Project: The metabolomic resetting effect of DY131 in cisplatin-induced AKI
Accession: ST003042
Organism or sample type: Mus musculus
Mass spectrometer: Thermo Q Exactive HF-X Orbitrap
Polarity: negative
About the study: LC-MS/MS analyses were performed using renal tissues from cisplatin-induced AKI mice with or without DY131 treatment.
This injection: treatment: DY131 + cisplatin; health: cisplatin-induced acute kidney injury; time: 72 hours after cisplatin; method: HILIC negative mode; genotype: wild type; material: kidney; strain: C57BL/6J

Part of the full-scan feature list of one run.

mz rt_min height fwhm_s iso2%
181.028 5.31 2.2e5 4 -
281.996 5.31 2.2e5 7 -
206.009 5.31 1.2e5 5 -
152.995 5.31 9.5e4 8 -
94.979 5.31 8.5e4 24 -
187.097 5.31 6.2e4 26 -
279.233 5.32 2.4e5 128 -
281.248 5.32 2.4e5 142 -
260.023 5.35 9.1e4 4 -
275.032 5.37 1.6e5 5 -
286.023 5.37 1.1e5 5 -
110.024 5.37 8.0e4 97 -
191.019 5.37 6.3e4 8 -
145.049 5.37 3.7e4 14 -
105.018 5.38 1.7e5 18 -
192.033 5.38 9.1e4 11 -
221.066 5.38 5.1e4 9 -
96.959 5.38 4.0e4 6 -
188.055 5.38 3.1e4 7 -
143.034 5.40 2.4e5 9 -
85.028 5.40 2.0e5 14 -
75.007 5.40 1.3e5 60 -
149.044 5.40 1.1e5 7 -
71.013 5.40 1.0e5 15 -
547.167 5.40 6.8e4 5 -
96.008 5.40 4.3e4 10 -
198.074 5.40 4.2e4 4 -
127.014 5.41 6.3e4 46 -
182.031 5.41 6.0e4 11 -
94.029 5.41 4.3e4 15 -
208.984 5.43 8.0e4 6 -
262.069 5.43 5.2e4 4 -
187.096 5.43 4.8e4 7 -
93.033 5.43 3.0e4 4 -
327.063 5.43 2.5e4 4 -
74.023 5.43 1.5e4 7 -
177.039 5.44 5.2e4 9 -
302.072 5.44 5.1e4 7 -
163.039 5.44 5.0e4 5 -
127.896 5.44 4.0e4 7 -
202.025 5.44 3.6e4 7 -
303.232 5.44 2.6e4 7 -
146.965 5.46 2.7e5 6 -
203.022 5.46 6.0e4 7 -
102.018 5.46 5.9e4 9 -
137.023 5.46 4.2e4 13 -
234.975 5.46 3.6e4 7 -
104.042 5.46 2.7e4 6 -
269.211 5.46 2.2e4 6 -
174.991 5.48 6.5e4 15 -
254.014 5.48 5.1e4 6 -
132.867 5.48 2.6e4 6 -
341.083 5.48 2.4e4 4 -
160.910 5.48 2.2e4 5 -
199.968 5.49 9.5e4 5 -
238.049 5.49 8.8e4 5 -
196.001 5.49 4.5e4 6 -
190.036 5.49 1.3e4 5 -
73.028 5.51 4.2e4 13 -
437.073 5.51 3.3e4 6 -
229.082 5.51 2.9e4 8 -
91.029 5.51 2.4e4 8 -
142.050 5.52 6.0e4 33 -
167.012 5.52 5.2e4 10 -
287.052 5.52 4.1e4 4 -
100.003 5.52 3.4e4 10 -
92.024 5.54 2.4e4 7 -
109.051 5.55 1.4e5 5 -
360.071 5.55 1.3e5 3 -
214.048 5.55 1.1e5 8 -
129.055 5.55 9.4e4 12 -
138.018 5.55 9.2e4 17 -
204.936 5.57 9.0e4 6 -
314.980 5.57 4.8e4 11 -
940.804 5.61 2.6e5 3 -
844.826 5.61 2.6e5 4 -
882.763 5.61 2.3e5 4 -
688.809 5.61 2.2e5 5 -
786.787 5.61 2.0e5 5 -
410.908 5.61 1.7e5 5 -
143.969 5.61 1.5e5 5 -
982.736 5.61 1.4e5 4 -
980.738 5.61 1.4e5 4 -
884.759 5.61 1.3e5 5 -
590.830 5.61 1.2e5 6 -
312.932 5.61 1.1e5 5 -
506.888 5.63 2.5e5 5 -
588.833 5.63 2.4e5 5 -
604.866 5.63 1.8e5 6 -
552.896 5.63 1.3e5 4 -
356.941 5.63 1.2e5 5 -
508.885 5.63 1.2e5 6 -
392.879 5.63 1.1e5 9 -
132.945 5.63 1.1e5 6 -
187.000 5.63 1.0e5 5 -
146.023 5.63 6.2e4 34 -
144.972 5.63 5.8e4 6 -
137.995 5.66 1.4e5 8 -
294.902 5.66 1.2e5 10 -
179.037 5.66 8.8e4 10 -
